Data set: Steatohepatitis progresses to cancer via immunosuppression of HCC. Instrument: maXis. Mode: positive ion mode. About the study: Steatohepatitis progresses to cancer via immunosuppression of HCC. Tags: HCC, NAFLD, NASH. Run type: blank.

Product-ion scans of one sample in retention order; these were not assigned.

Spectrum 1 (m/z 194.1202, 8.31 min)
83.0208 6.43
111.0929 4.46
112.0758 5.44
135.0283 8.17
135.0485 21.04
153.0565 4.46
170.9501 4.95
176.9786 5.20
177.0315 7.43
182.1270 9.90
194.1182 100.00

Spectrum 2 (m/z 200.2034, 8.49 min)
83.0823 6.71
99.0991 12.01
120.0847 7.42
130.0181 9.54
167.0224 9.54
181.0731 8.48
183.0058 10.60
186.1144 15.55
190.0240 7.42
195.9739 8.83
200.2016 100.00

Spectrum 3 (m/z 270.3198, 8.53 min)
97.9942 15.01
135.0013 16.85
166.9810 16.11
167.0758 5.13
173.0053 13.55
177.0069 6.23
181.0026 9.52
195.0164 10.25
197.0149 7.69
214.0093 10.99
241.0493 7.69
251.1898 7.32
266.9197 6.96
270.3186 100.00

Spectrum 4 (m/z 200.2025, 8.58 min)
83.0866 4.94
85.1024 4.35
97.1027 5.53
112.0228 6.52
118.0623 5.33
133.9900 4.74
135.9468 4.15
138.9084 4.94
141.0373 4.35
149.0243 4.54
156.1635 6.52
157.0088 6.52
157.9702 6.72
164.0527 6.72
168.0912 6.72
170.0519 5.93
182.9154 4.15
185.0287 4.15
198.0009 7.31
200.2033 100.00

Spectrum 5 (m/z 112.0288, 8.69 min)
80.0603 3.85
84.0149 6.79
89.0027 6.11
93.0207 29.42
97.0083 7.69
99.0131 4.98
99.0221 5.43
99.9654 6.56
100.0225 6.56
106.0162 39.60
107.0237 4.98
109.0026 4.75
109.0200 16.28
110.0209 7.46
112.0289 100.00

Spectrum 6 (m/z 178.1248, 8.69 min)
101.0951 7.41
116.9846 5.39
119.0476 5.73
122.0759 11.11
149.0128 15.15
150.0160 8.75
167.0226 24.58
178.1250 100.00

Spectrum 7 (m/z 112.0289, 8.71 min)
75.8823 12.40
84.0145 5.04
88.0189 9.69
89.0039 9.30
90.0169 12.79
93.0212 62.79
98.0075 32.93
99.0183 27.51
100.0171 21.31
106.0004 10.85
106.0121 11.63
106.0319 12.40
107.0153 22.49
109.0160 20.15
112.0287 100.00

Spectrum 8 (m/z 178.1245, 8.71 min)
119.0482 12.25
120.0438 9.60
130.9980 5.96
149.0114 13.57
163.0535 4.31
167.0250 31.45
178.1248 100.00

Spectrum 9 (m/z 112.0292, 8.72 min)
86.9391 4.23
88.0033 9.67
89.0023 19.34
93.0189 19.93
97.0096 38.38
99.0214 25.98
103.0256 14.81
107.0064 5.74
107.0229 5.74
109.0171 9.97
112.0295 100.00

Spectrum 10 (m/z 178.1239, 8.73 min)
91.0545 8.42
119.0515 7.75
121.0664 13.46
130.9993 11.11
134.9504 8.42
149.0104 15.49
160.0633 6.40
167.0281 15.82
178.1259 100.00

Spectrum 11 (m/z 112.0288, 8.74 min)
84.0162 3.92
88.0094 6.07
93.0197 12.52
97.0072 19.37
98.0095 6.46
99.0133 6.26
100.9395 3.52
103.0255 7.04
106.0141 4.31
107.0115 6.07
108.9595 3.92
109.0190 3.92
109.0374 3.92
110.0149 5.09
112.0289 100.00

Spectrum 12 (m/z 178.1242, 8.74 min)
78.9513 4.44
92.0632 7.78
119.0030 8.33
119.0530 22.78
131.0045 6.95
138.0710 6.11
155.0559 7.22
157.0204 6.95
167.0244 4.44
178.1253 100.00

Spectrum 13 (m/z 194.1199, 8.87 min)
98.9775 5.06
130.9970 8.15
135.0473 14.33
152.9922 5.06
159.0059 5.34
162.9924 10.11
166.9811 8.71
175.1052 10.11
177.0667 5.06
183.9200 6.74
194.1196 100.00

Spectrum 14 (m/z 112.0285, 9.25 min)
88.0016 12.60
93.0206 30.08
97.0111 34.96
98.0053 23.99
98.0312 4.47
98.9883 9.75
99.0206 37.79
106.0141 27.64
106.0339 23.57
109.0169 24.79
110.0149 15.44
112.0294 100.00

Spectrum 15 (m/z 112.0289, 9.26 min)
88.0021 24.67
88.0266 28.00
89.0045 36.01
90.0167 13.33
93.0221 36.01
94.0676 14.00
97.0102 42.68
97.0283 21.34
98.0059 37.33
99.0199 10.00
100.0155 16.66
101.0109 19.34
105.9861 18.01
106.0162 24.67
109.0234 18.66
110.0181 68.02
112.0298 100.00

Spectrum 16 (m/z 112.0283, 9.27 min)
88.0253 11.05
89.0018 9.85
93.0183 27.47
97.0090 12.84
97.0291 9.55
98.0078 5.37
98.9884 7.17
99.0192 11.94
100.0322 9.55
106.0175 8.65
107.0143 11.64
110.0176 9.55
112.0288 100.00

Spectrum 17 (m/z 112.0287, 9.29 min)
84.0132 53.52
88.0035 23.94
88.0243 15.49
90.0143 21.13
93.0205 45.78
97.0096 100.00
98.0086 30.98
101.0082 13.38
106.0144 38.04
107.0117 29.57
109.0192 61.96
110.0296 23.94
112.0295 55.62

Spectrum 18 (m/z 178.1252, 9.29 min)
119.0472 7.29
126.9711 6.07
130.9989 7.69
131.0850 13.35
132.0098 8.10
142.0568 10.93
150.0127 8.91
167.0253 26.71
172.0254 9.72
178.1249 100.00

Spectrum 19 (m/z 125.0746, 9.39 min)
83.0605 23.49
84.9577 47.73
116.9709 14.39
117.0251 20.45
120.9782 19.70
125.0713 100.00

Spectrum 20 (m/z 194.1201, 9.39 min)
108.8740 12.62
116.9701 6.19
125.9685 4.21
133.1022 5.44
135.0440 18.07
150.9332 4.95
151.1114 5.94
153.0901 8.66
167.0225 4.46
194.1213 100.00

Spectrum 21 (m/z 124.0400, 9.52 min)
123.0553 13.23
123.0921 10.21
124.0403 100.00
124.0895 37.52

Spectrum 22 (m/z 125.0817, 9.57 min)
78.0313 17.96
80.0373 18.75
84.9618 17.96
96.0447 21.87
102.9719 30.46
125.0848 100.00

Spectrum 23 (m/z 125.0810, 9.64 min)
78.0363 26.85
84.9593 31.55
115.9659 16.11
125.0825 100.00

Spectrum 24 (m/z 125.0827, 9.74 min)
84.9597 100.00
98.0202 22.59
102.9764 26.46
115.9653 16.13
116.9721 11.62
117.8736 9.68
125.0792 77.40

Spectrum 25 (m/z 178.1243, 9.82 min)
86.9756 4.34
119.0525 14.00
131.0052 4.14
137.9258 3.55
149.0170 4.14
153.9057 3.75
155.9738 3.75
158.9799 4.34
159.0141 7.10
175.9981 4.73
178.1258 100.00

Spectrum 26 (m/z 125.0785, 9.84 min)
78.0292 14.21
80.0493 11.67
84.0804 8.12
102.9674 12.69
109.0200 14.72
116.9733 14.21
125.0802 100.00

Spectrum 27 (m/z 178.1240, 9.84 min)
119.0497 17.99
167.0246 7.67
178.1271 100.00

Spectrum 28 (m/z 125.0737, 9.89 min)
84.0432 37.29
84.9606 79.64
96.0441 100.00
107.0633 40.68
115.9655 23.73
119.9585 22.02

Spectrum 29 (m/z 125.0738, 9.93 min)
81.0518 19.52
84.0442 40.62
84.9594 42.96
97.0786 14.84
115.9651 14.06
116.8519 10.93
117.0672 16.40
122.0377 10.15
125.0759 100.00

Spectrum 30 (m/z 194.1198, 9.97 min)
101.9481 6.45
135.0452 21.62
152.0963 5.16
153.0750 6.45
169.0000 9.68
188.9165 7.10
194.1187 100.00
